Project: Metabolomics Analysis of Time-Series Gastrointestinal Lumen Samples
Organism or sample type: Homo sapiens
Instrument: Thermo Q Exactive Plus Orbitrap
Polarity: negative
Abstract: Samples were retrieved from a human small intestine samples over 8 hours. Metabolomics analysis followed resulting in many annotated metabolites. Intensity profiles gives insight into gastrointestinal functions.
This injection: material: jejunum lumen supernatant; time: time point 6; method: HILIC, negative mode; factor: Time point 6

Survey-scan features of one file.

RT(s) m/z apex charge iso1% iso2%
343 116.927 3.2e5 - - -
343 61.987 2.9e5 - - -
343 154.035 1.8e5 - - -
343 75.007 1.1e5 - - -
344 201.025 8.2e4 - - -
344 554.314 3.3e5 1 30 -
344 227.999 4.9e5 1 2 34
344 151.025 3.7e5 - - -
344 100.932 3.4e5 - - -
344 71.012 3.3e5 - - -
344 103.002 3.1e5 - - -
344 111.030 7.7e4 - - -
345 297.118 3.7e5 1 13 -
345 287.089 1.0e5 1 12 37
345 387.165 2.9e5 1 17 -
345 478.316 1.2e5 1 26 -
345 227.102 9.9e4 - - -
346 112.984 4.7e5 1 3 -
346 512.267 9.8e4 1 27 -
346 464.276 7.5e4 - - -
346 101.023 2.7e5 - - -
347 157.035 5.8e5 - - -
347 277.155 3.5e5 1 16 -
347 140.984 9.8e4 - - -
347 263.076 2.3e5 1 11 -
347 299.053 1.7e5 1 14 33
347 309.082 1.5e5 1 16 -
347 287.076 9.3e4 - - -
347 115.002 9.1e4 - - -
348 281.618 1.0e5 2 35 -
348 464.300 8.5e4 1 39 -
348 562.250 3.9e5 1 26 7
348 100.932 3.3e5 - - -
348 279.613 2.6e5 2 29 -
348 114.029 2.0e5 - - -
348 480.309 1.4e5 1 25 -
348 584.232 1.2e5 1 32 -
348 84.007 1.1e5 - - -
348 140.984 1.0e5 - - -
348 250.071 8.7e4 - - -
348 620.303 8.6e4 1 28 -
348 116.927 3.7e5 - - -
348 214.995 1.6e5 - - -
348 97.003 1.3e5 - - -
348 225.023 1.1e5 - - -
349 111.007 5.9e5 - - -
349 133.013 3.4e5 1 5 -
349 167.033 2.2e5 1 9 -
349 478.293 1.7e5 1 25 -
350 473.275 2.4e5 1 32 -
351 328.161 7.5e4 2 46 -
351 111.007 5.5e5 - - -
351 100.932 3.2e5 - - -
351 476.277 2.9e5 1 28 -
352 452.277 3.1e5 1 23 -
352 401.107 1.8e5 1 24 -
352 514.283 1.1e5 1 33 -
352 391.079 8.9e4 - - -
353 116.927 3.6e5 - - -
353 87.007 1.7e5 - - -
353 371.097 6.1e5 1 17 3
353 361.068 3.3e5 1 18 33
353 163.039 1.2e5 1 12 -
354 261.061 5.7e5 1 14 2
354 201.039 1.4e5 - - -
354 342.239 9.6e4 1 19 -
354 92.926 8.4e4 - - -
354 111.007 5.3e5 - - -
354 171.028 1.3e5 - - -
354 297.037 9.7e4 - - -
354 141.018 9.4e4 - - -
354 65.013 1.8e5 - - -
354 275.103 1.6e5 1 16 -
354 266.605 1.1e5 2 22 -
354 140.984 1.1e5 - - -
354 102.955 8.2e4 - - -
355 441.160 3.4e5 1 20 -
355 296.099 1.7e5 - - -
355 431.131 1.6e5 - - -
355 84.007 1.3e5 - - -
355 146.937 1.2e5 - - -
355 194.044 7.2e4 - - -
356 71.012 2.6e5 - - -
356 87.007 2.1e5 - - -
356 112.985 5.8e5 - - -
356 116.927 3.8e5 - - -
356 61.987 3.7e5 - - -
356 163.060 1.6e5 - - -
356 253.092 1.0e5 - - -
356 210.982 9.5e4 - - -
356 72.992 9.0e4 - - -
356 140.008 7.4e4 - - -
357 84.007 1.4e5 - - -
357 355.166 3.7e5 2 34 -
357 133.013 3.3e5 - - -
358 257.042 4.7e5 1 11 27
359 129.018 5.8e5 - - -
359 140.009 4.4e5 - - -
359 97.003 1.9e5 - - -
359 114.029 9.5e4 - - -
359 133.013 3.8e5 - - -
359 100.932 3.3e5 - - -
359 285.995 1.4e5 - - -
360 103.002 1.8e5 - - -
360 261.087 1.4e5 1 13 -
360 479.063 1.2e5 1 15 -
360 325.935 9.6e4 - - -
360 99.018 7.5e4 - - -
360 327.932 7.2e4 - - -
360 111.007 4.6e5 - - -
360 131.033 7.6e4 - - -
360 329.063 7.6e4 - - -
360 116.927 3.8e5 - - -
361 129.018 5.6e5 - - -
361 512.267 4.8e5 1 26 -
361 140.009 4.5e5 - - -
361 263.076 9.9e4 - - -
361 250.018 2.0e5 1 7 -
362 355.166 1.2e5 2 39 -
362 140.984 1.1e5 - - -
362 151.039 9.2e4 - - -
362 112.986 3.1e5 - - -
362 263.103 2.7e5 1 15 -
362 623.160 2.6e5 1 32 8
362 526.246 3.0e5 1 34 -
362 87.007 2.1e5 - - -
363 451.217 8.1e4 1 26 -
364 116.927 3.9e5 - - -
364 275.076 9.8e4 - - -
365 215.055 1.0e5 - - -
365 160.840 4.0e5 - - -
365 277.055 3.7e5 1 13 -
365 133.013 3.2e5 - - -
365 473.144 2.6e5 1 24 -
365 289.056 2.1e5 1 13 -
365 215.019 8.2e4 - - -
366 94.979 3.2e5 - - -
366 175.023 2.6e5 1 8 -
366 140.984 1.2e5 - - -
366 180.051 2.2e5 - - -
366 299.053 1.1e5 1 17 38
366 465.303 1.0e5 1 17 -
366 309.082 8.7e4 - - -
366 465.248 8.6e4 1 32 -
367 359.061 1.3e5 1 18 -
367 111.007 3.7e5 - - -
367 71.012 2.7e5 1 4 -
368 435.149 9.9e4 1 18 -
368 208.933 9.3e4 - - -
368 116.927 4.1e5 - - -
368 190.927 1.4e5 - - -
368 102.955 7.8e4 - - -
368 101.023 2.6e5 - - -
368 195.086 9.6e4 - - -
369 162.838 3.5e5 1 4 35
369 61.987 2.9e5 - - -
369 528.298 4.8e5 1 26 4
369 161.044 3.1e5 - - -
369 179.055 3.1e5 - - -
369 159.028 7.6e4 - - -
370 514.283 5.8e5 1 32 5
370 187.036 3.7e5 1 5 36
370 197.065 2.4e5 1 6 -
370 316.165 2.1e5 1 21 -
370 443.154 7.3e4 1 25 -
370 301.092 8.0e4 - - -
371 623.160 5.1e5 1 30 9
371 659.137 1.4e5 1 29 31
371 84.007 1.1e5 - - -
371 87.007 1.9e5 - - -
371 140.984 1.2e5 - - -
372 61.987 3.1e5 - - -
372 528.262 1.5e5 1 32 -
372 243.050 1.4e5 1 14 -
372 113.023 1.7e5 1 8 -
372 131.033 1.4e5 - - -
372 116.927 3.8e5 - - -
372 111.007 3.4e5 - - -
372 437.120 3.0e5 1 24 36
372 71.012 2.7e5 - - -
372 85.028 1.7e5 - - -
372 191.055 1.3e5 - - -
372 217.047 1.1e5 - - -
372 337.092 8.6e4 1 21 -
372 367.102 8.6e4 - - -
373 313.032 5.4e5 1 12 33
373 185.021 4.7e5 - - -
373 259.045 3.9e5 1 12 -
373 149.044 3.1e5 1 7 -
373 169.013 3.1e5 1 10 -
373 187.018 1.6e5 - - -
373 340.051 1.4e5 1 12 -
373 141.018 8.9e4 - - -
373 362.072 8.9e4 - - -
373 329.063 8.3e4 - - -
373 139.002 1.1e5 - - -
373 227.102 2.3e5 1 11 -
373 263.139 1.7e5 1 16 -
373 532.288 1.2e5 1 33 -
374 133.013 3.1e5 - - -
374 527.295 1.0e5 - - -
375 500.277 1.6e5 1 22 -
375 232.930 1.1e5 - - -
375 467.070 1.0e5 - - -
375 461.554 1.0e5 - - -
375 116.326 4.7e5 - - -
375 116.328 2.4e5 - - -
375 564.226 2.1e5 - - -
375 656.326 1.1e5 - - -
375 605.228 1.0e5 - - -
376 116.576 7.8e4 - - -
377 287.611 9.8e4 - - -
377 122.084 8.5e4 - - -
377 65.013 2.3e5 - - -
377 128.573 4.3e5 - - -
377 514.068 3.4e5 1 30 -
377 128.821 2.5e5 - - -
377 514.507 1.9e5 - - -
377 128.824 1.2e5 - - -
378 526.246 1.1e5 - - -
378 514.486 2.1e5 1 25 -
378 132.866 5.5e5 - - -
378 140.984 9.0e4 - - -
378 582.271 8.8e4 - - -
378 169.832 2.5e5 - - -
378 167.835 2.3e5 - - -
378 171.830 1.1e5 - - -
378 589.165 8.5e4 - - -
378 134.893 7.4e4 - - -
378 257.818 4.7e5 - - -
378 255.821 4.4e5 - - -
378 197.807 4.3e5 - - -
378 195.809 3.3e5 - - -
378 164.835 3.0e5 - - -
378 133.013 2.3e5 - - -
378 199.804 2.3e5 - - -
378 259.815 1.3e5 - - -
378 462.285 8.4e4 - - -
379 187.940 3.2e5 - - -
379 61.987 1.7e5 - - -
380 133.013 3.2e5 - - -
380 300.056 1.1e5 - - -
380 313.032 8.6e4 - - -
380 129.018 3.5e5 - - -
380 142.997 3.4e5 - - -
380 141.018 1.4e5 - - -
380 532.288 1.4e5 1 26 -
380 161.008 1.3e5 - - -
380 219.013 9.1e4 - - -
380 165.018 8.0e4 - - -
381 277.155 3.3e5 1 18 -
381 512.267 1.1e5 1 35 -
381 165.075 4.8e5 1 9 -
381 201.052 2.5e5 1 6 34
381 211.081 1.3e5 - - -
381 103.002 1.0e5 - - -
382 184.079 2.5e5 1 8 -
382 111.007 2.1e5 - - -
382 263.627 5.0e5 2 23 -
382 437.238 2.5e5 1 22 -
382 171.028 2.3e5 1 9 -
382 667.345 1.6e5 1 37 12
382 550.244 1.2e5 1 33 -
382 125.023 7.8e4 - - -
383 462.285 1.8e5 1 26 -
383 216.087 1.1e5 1 11 -
383 364.200 7.7e4 - - -
383 111.007 2.3e5 - - -
383 328.223 1.7e5 1 19 -
384 140.984 1.2e5 - - -
384 145.013 8.2e4 - - -
384 297.037 7.1e4 - - -
385 287.611 3.1e5 2 34 -
385 111.007 2.7e5 - - -
385 267.073 2.2e5 1 11 -
385 65.013 1.5e5 - - -
385 193.034 8.6e4 - - -
385 258.025 7.3e4 - - -
385 83.012 7.8e4 - - -
386 142.997 4.5e5 - - -
386 195.050 3.9e5 - - -
386 113.023 1.9e5 - - -
386 85.028 1.7e5 - - -
386 367.102 9.6e4 - - -
386 519.077 9.2e4 1 22 -
386 84.007 9.1e4 - - -
386 157.035 1.8e5 - - -
386 131.033 1.8e5 - - -
386 500.266 1.2e5 1 30 -
386 142.024 1.1e5 - - -
386 102.955 1.1e5 - - -
386 165.021 7.5e4 - - -
387 99.007 5.0e5 - - -
387 103.002 1.0e5 - - -
387 134.864 6.0e5 - - -
387 129.018 4.5e5 - - -
387 149.044 4.1e5 1 7 -
387 61.987 3.3e5 - - -
387 71.012 3.0e5 - - -
387 136.862 2.5e5 - - -
387 254.014 1.9e5 - - -
388 227.999 3.2e5 1 3 -
388 578.245 3.0e5 1 28 8
388 600.227 9.7e4 1 31 -
388 289.616 7.7e4 2 29 -
388 160.840 5.9e5 1 4 -
388 462.285 9.0e4 1 28 -
389 371.001 2.6e5 1 13 30
389 85.028 1.7e5 - - -
389 65.013 1.5e5 - - -
389 115.919 1.2e5 - - -
389 337.092 1.1e5 1 20 -
389 210.982 7.2e4 - - -
389 217.047 2.9e5 - - -
389 111.007 2.6e5 - - -
389 263.076 1.5e5 1 13 -
389 229.996 1.0e5 1 26 -
389 146.937 9.9e4 - - -
390 215.032 5.1e5 1 7 33
390 181.070 3.9e5 - - -
390 187.018 3.3e5 - - -
390 331.066 3.2e5 1 15 -
390 299.053 2.2e5 - - -
390 208.985 2.2e5 - - -
390 101.023 1.6e5 - - -
390 75.007 1.3e5 - - -
390 309.082 9.6e4 1 12 13
390 219.044 8.8e4 - - -
390 301.050 7.9e4 1 16 -
390 367.033 7.6e4 - - -
390 61.987 3.6e5 - - -
390 179.055 1.7e5 - - -
391 343.102 2.9e5 1 15 -
391 318.108 1.7e5 1 17 -
392 349.076 8.6e4 - - -
392 492.126 8.0e4 - - -
392 100.932 3.0e5 - - -
392 259.075 1.7e5 1 13 4
392 229.097 1.4e5 1 14 -
392 502.155 7.7e4 1 22 -
393 129.018 4.3e5 - - -
393 524.298 1.8e5 1 27 -
394 329.063 2.6e5 1 13 30
394 111.007 2.4e5 - - -
394 65.013 1.7e5 - - -
394 101.023 1.4e5 - - -
394 293.087 9.2e4 1 11 -
394 94.979 7.6e4 - - -
395 147.028 9.6e4 - - -
395 302.150 7.1e4 - - -
396 101.023 1.3e5 - - -
396 115.002 7.5e4 - - -
396 87.007 1.9e5 - - -
396 565.300 1.0e5 1 33 -
396 116.927 4.9e5 - - -
397 102.955 1.8e5 - - -
397 92.926 1.4e5 - - -
397 190.927 1.2e5 - - -
397 201.087 1.0e5 - - -
397 160.840 5.9e5 - - -
397 142.997 3.8e5 - - -
397 208.933 3.2e5 - - -
397 133.013 2.1e5 - - -
397 172.956 1.2e5 - - -
397 287.053 8.7e4 - - -
398 97.003 1.5e5 - - -
399 599.319 2.1e5 1 26 -
399 457.081 6.1e5 1 14 3
399 142.024 4.9e5 1 5 -
399 140.009 3.4e5 1 5 -
399 97.003 1.7e5 - - -
399 229.033 1.5e5 - - -
399 296.024 8.4e4 - - -
399 345.972 7.5e4 1 11 -
399 116.927 4.7e5 - - -
399 161.044 2.8e5 - - -
399 61.987 2.4e5 - - -
399 285.995 1.0e5 - - -
400 597.303 1.6e5 1 30 -
400 291.032 7.6e4 - - -
400 61.987 2.8e5 - - -
400 214.995 2.0e5 1 9 -
400 140.984 1.1e5 - - -
401 129.018 4.1e5 - - -
401 75.007 1.4e5 - - -
401 330.046 1.2e5 - - -
401 462.175 1.2e5 1 30 -
401 61.987 3.0e5 - - -
401 111.007 2.1e5 - - -
402 595.287 3.7e5 1 28 -
402 161.044 2.7e5 - - -
402 133.013 2.6e5 - - -
402 164.835 2.2e5 - - -
402 173.003 7.6e4 - - -
402 191.018 5.1e5 - - -
402 116.927 5.0e5 - - -
402 232.931 1.1e5 - - -
402 166.017 1.0e5 - - -
402 169.832 7.2e4 - - -
403 411.076 2.3e5 1 11 -
